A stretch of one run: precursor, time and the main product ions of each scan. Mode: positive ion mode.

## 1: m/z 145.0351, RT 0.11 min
BEGIN PEAKS
[56.9652,0.04]
[84.9598,1.00]
[85.9631,0.03]
[97.0077,0.05]
[99.0441,0.02]
[102.9702,0.28]
[120.9807,0.16]
[121.9662,0.06]
[122.0192,0.77]
END PEAKS

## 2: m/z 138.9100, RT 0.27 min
BEGIN PEAKS
[56.9652,0.02]
[74.0967,0.03]
[80.9479,1.00]
[121.0395,0.11]
END PEAKS

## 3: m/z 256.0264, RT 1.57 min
BEGIN PEAKS
[55.9746,0.04]
[70.0656,0.06]
[84.9598,0.15]
[138.9840,0.06]
[140.0681,0.16]
[157.9273,0.04]
[176.9386,0.10]
[204.9334,0.06]
[213.9230,0.07]
[218.9290,0.05]
[232.9285,0.27]
[233.0109,1.00]
[233.0328,0.09]
[249.1398,0.04]
[250.9383,0.18]
[251.0222,0.07]
[253.9658,0.04]
[256.0276,0.08]
END PEAKS

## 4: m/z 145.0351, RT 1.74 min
BEGIN PEAKS
[56.9652,0.05]
[84.9598,1.00]
[85.9628,0.02]
[97.0076,0.06]
[99.0438,0.02]
[102.9702,0.30]
[120.9808,0.17]
[121.9662,0.04]
[122.0192,0.80]
[135.0076,0.02]
[138.9911,0.02]
END PEAKS

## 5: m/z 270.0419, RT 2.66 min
BEGIN PEAKS
[86.0964,0.05]
[149.0597,0.13]
[185.0551,0.14]
[198.0544,0.06]
[199.1194,0.04]
[211.0049,0.04]
[211.0346,0.28]
[219.9103,0.03]
[221.7791,0.03]
[223.0284,0.05]
[229.0164,0.13]
[229.0454,0.47]
[234.0758,0.05]
[241.0379,0.12]
[247.0261,1.00]
[248.0298,0.03]
[259.0484,0.05]
[265.0353,0.04]
END PEAKS

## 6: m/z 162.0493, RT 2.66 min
BEGIN PEAKS
[56.9652,0.05]
[80.9450,0.09]
[84.9597,0.81]
[98.9556,0.02]
[102.9702,0.25]
[105.0333,0.11]
[115.9700,0.07]
[116.0017,0.06]
[116.9660,0.36]
[120.9807,0.12]
[121.0229,0.03]
[134.0123,0.08]
[138.0343,0.10]
[138.9855,0.10]
[139.9821,1.00]
[140.0297,0.26]
[143.9967,0.06]
[149.0592,0.03]
END PEAKS

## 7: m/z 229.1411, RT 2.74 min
BEGIN PEAKS
[65.9553,0.02]
[68.0434,0.02]
[69.9923,0.02]
[70.0654,0.10]
[139.0981,0.02]
[229.1408,1.00]
END PEAKS

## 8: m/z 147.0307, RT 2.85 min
BEGIN PEAKS
[56.9652,0.06]
[83.0493,0.04]
[84.9598,0.14]
[88.9525,0.17]
[97.0076,0.22]
[98.9753,0.06]
[116.9857,0.23]
[120.0236,0.03]
[122.0191,0.17]
[123.0226,0.10]
[123.9647,0.25]
[124.0148,1.00]
[134.9964,0.32]
[142.0255,0.17]
[147.0310,0.03]
END PEAKS

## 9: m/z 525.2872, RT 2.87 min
BEGIN PEAKS
[70.0654,0.09]
[86.0964,0.12]
[120.0808,0.12]
[258.0536,0.07]
[385.9940,0.06]
[525.2875,1.00]
END PEAKS

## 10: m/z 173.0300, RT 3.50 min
BEGIN PEAKS
[90.9033,0.05]
[99.0032,0.11]
[122.0192,0.59]
[125.9610,0.06]
[130.9666,0.08]
[132.0036,0.19]
[148.9771,0.23]
[149.9406,0.09]
[150.0142,1.00]
[173.0308,0.03]
END PEAKS

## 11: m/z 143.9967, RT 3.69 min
BEGIN PEAKS
[56.9652,0.14]
[70.0128,0.11]
[79.0180,1.00]
[81.0144,0.03]
[84.9597,0.99]
[88.0231,0.71]
[97.0075,0.06]
[97.0283,0.04]
[102.9702,0.26]
[116.0019,0.02]
[120.0235,0.08]
[120.9808,0.16]
[121.9661,0.08]
[122.0191,0.48]
[134.0121,0.04]
END PEAKS

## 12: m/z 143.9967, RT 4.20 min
BEGIN PEAKS
[56.9652,0.14]
[70.0128,0.13]
[79.0180,1.00]
[81.0141,0.02]
[84.9597,0.84]
[88.0231,0.76]
[89.0211,0.02]
[90.0193,0.03]
[97.0075,0.04]
[97.0285,0.04]
[102.9702,0.24]
[120.0236,0.06]
[120.9807,0.16]
[121.9660,0.10]
[122.0192,0.40]
[134.0126,0.04]
END PEAKS

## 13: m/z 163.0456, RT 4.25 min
BEGIN PEAKS
[80.9452,0.08]
[84.9598,0.39]
[100.0245,0.07]
[102.9704,0.10]
[105.0334,0.88]
[106.0371,0.02]
[116.9660,0.32]
[118.0347,0.07]
[120.9807,0.03]
[122.0190,0.03]
[138.0342,0.04]
[139.9821,0.67]
[140.0298,1.00]
[163.0458,0.45]
END PEAKS

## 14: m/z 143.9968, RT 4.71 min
BEGIN PEAKS
[56.9653,0.16]
[62.9294,0.03]
[70.0129,0.13]
[79.0181,1.00]
[81.0145,0.03]
[84.9598,0.50]
[88.0232,0.74]
[90.0197,0.02]
[97.0077,0.03]
[97.0285,0.05]
[102.9703,0.13]
[120.0235,0.03]
[120.9808,0.09]
[121.9662,0.19]
[122.0193,0.28]
[134.0124,0.02]
END PEAKS

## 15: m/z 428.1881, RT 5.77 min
BEGIN PEAKS
[56.9653,0.04]
[136.9210,0.04]
[154.9320,0.13]
[172.9426,0.51]
[190.9532,0.50]
[208.9642,0.04]
[305.1086,0.03]
[323.1198,0.23]
[341.1306,1.00]
[342.1328,0.06]
[359.1405,0.10]
[364.1481,0.05]
END PEAKS

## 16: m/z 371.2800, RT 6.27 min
BEGIN PEAKS
[58.9855,0.01]
[88.1150,0.01]
[93.9833,0.01]
[279.9017,0.02]
[371.2780,1.00]
END PEAKS

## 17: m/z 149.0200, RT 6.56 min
BEGIN PEAKS
[51.9405,0.05]
[54.9497,0.03]
[67.9352,0.43]
[83.0552,0.03]
[88.0231,0.05]
[88.1066,0.04]
[105.0335,0.86]
[121.0282,0.25]
[122.0191,0.15]
[123.9642,0.05]
[126.9720,0.42]
[140.0293,0.05]
[140.9510,0.23]
[144.9825,0.28]
[149.0233,1.00]
END PEAKS

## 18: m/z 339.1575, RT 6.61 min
BEGIN PEAKS
[116.9717,0.51]
[116.9845,0.09]
[131.0004,0.15]
[145.0158,0.21]
[158.9947,0.10]
[173.0106,0.34]
[174.9901,0.47]
[177.0057,0.33]
[187.0265,0.06]
[189.0055,0.44]
[191.0222,0.06]
[227.0833,0.54]
[275.1137,0.39]
[283.1455,1.00]
[293.1254,0.49]
[298.1308,0.07]
[311.1358,0.41]
[316.1425,0.32]
END PEAKS

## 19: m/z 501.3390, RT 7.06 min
BEGIN PEAKS
[54.9902,0.02]
[321.3367,0.02]
[377.2827,0.02]
[443.3339,0.12]
[501.3395,1.00]
END PEAKS

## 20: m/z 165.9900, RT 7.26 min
BEGIN PEAKS
[83.0604,0.03]
[84.9598,1.00]
[102.9702,0.26]
[115.9639,0.03]
[120.9808,0.17]
[124.0869,0.11]
[125.0821,0.03]
[125.9860,0.03]
[142.9668,0.06]
[143.9968,0.08]
END PEAKS

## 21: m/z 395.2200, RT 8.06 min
BEGIN PEAKS
[115.9640,0.20]
[116.9720,0.44]
[116.9846,0.26]
[131.0000,0.27]
[145.0159,0.35]
[158.9950,0.28]
[173.0105,0.73]
[174.9898,0.74]
[177.0058,0.44]
[189.0056,0.97]
[191.0209,0.22]
[195.0676,0.19]
[203.0210,0.25]
[209.0832,0.21]
[313.1663,0.41]
[331.1768,1.00]
[349.1884,0.75]
[367.1985,0.21]
END PEAKS

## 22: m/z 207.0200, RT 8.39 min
BEGIN PEAKS
[84.9600,0.04]
[115.9641,1.00]
[116.9722,0.07]
[133.9746,0.45]
[138.9801,0.02]
[142.9752,0.02]
[155.9747,0.02]
[156.9905,0.07]
[165.1140,0.04]
[165.9912,0.06]
[184.0017,0.13]
END PEAKS

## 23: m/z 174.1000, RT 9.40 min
BEGIN PEAKS
[62.9646,0.05]
[100.9046,0.06]
[107.8601,0.06]
[116.1330,0.05]
[148.0864,0.08]
[151.9399,0.14]
[158.0705,0.08]
[174.1024,1.00]
END PEAKS

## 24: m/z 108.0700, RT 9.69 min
BEGIN PEAKS
[66.0342,0.15]
[67.0295,0.05]
[67.0419,0.18]
[68.0497,0.10]
[80.0499,0.07]
[81.0574,0.08]
[93.0448,0.09]
[108.0682,1.00]
END PEAKS

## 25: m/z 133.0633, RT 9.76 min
BEGIN PEAKS
[64.9276,0.05]
[65.0264,0.16]
[86.0964,0.09]
[87.0994,0.04]
[88.0046,0.05]
[89.0020,1.00]
[90.0008,0.25]
[92.0371,0.06]
[97.0101,0.04]
[98.0072,0.97]
[99.0060,0.18]
[100.0141,0.04]
[101.0109,0.03]
[106.0525,0.05]
[110.0142,0.05]
[117.9594,0.30]
[118.9669,0.05]
[133.0634,0.60]
END PEAKS

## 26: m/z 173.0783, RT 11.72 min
BEGIN PEAKS
[59.0608,0.02]
[66.9344,0.01]
[71.0607,0.02]
[130.0606,0.02]
[173.0785,1.00]
END PEAKS

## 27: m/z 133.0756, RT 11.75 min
BEGIN PEAKS
[62.9295,0.02]
[64.9276,0.08]
[72.0811,0.02]
[86.0965,0.36]
[87.0998,0.04]
[88.0042,0.04]
[89.0020,0.46]
[90.0006,0.09]
[97.0097,0.03]
[98.0072,0.35]
[99.0060,0.07]
[107.0126,0.03]
[110.0598,0.04]
[112.0178,0.02]
[117.9594,0.12]
[118.9673,0.03]
[123.9644,0.05]
[133.0760,1.00]
END PEAKS

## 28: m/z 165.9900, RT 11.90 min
BEGIN PEAKS
[83.0605,0.03]
[84.9597,1.00]
[102.9561,0.07]
[102.9702,0.25]
[115.9640,0.28]
[116.9719,0.13]
[120.9808,0.11]
[124.0869,0.13]
[125.0821,0.04]
[125.9640,0.03]
[125.9723,0.04]
[125.9860,0.03]
[133.9746,0.12]
[142.9668,0.34]
[143.9657,0.02]
[143.9967,0.06]
[148.0867,0.03]
END PEAKS

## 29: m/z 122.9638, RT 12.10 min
BEGIN PEAKS
[56.9652,0.31]
[70.0128,0.17]
[79.0180,1.00]
[88.0231,0.37]
END PEAKS

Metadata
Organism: Homo sapiens
Instrument: Q Exactive
Preparation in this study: C18 reversed-phase UHPLC, positive mode, Thermo Q-Exactive; 5 µL injection.
Method: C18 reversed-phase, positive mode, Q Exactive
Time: 19:00
Dataset: SEED - - part 1 Jan 2018
Tags: SEED, Human
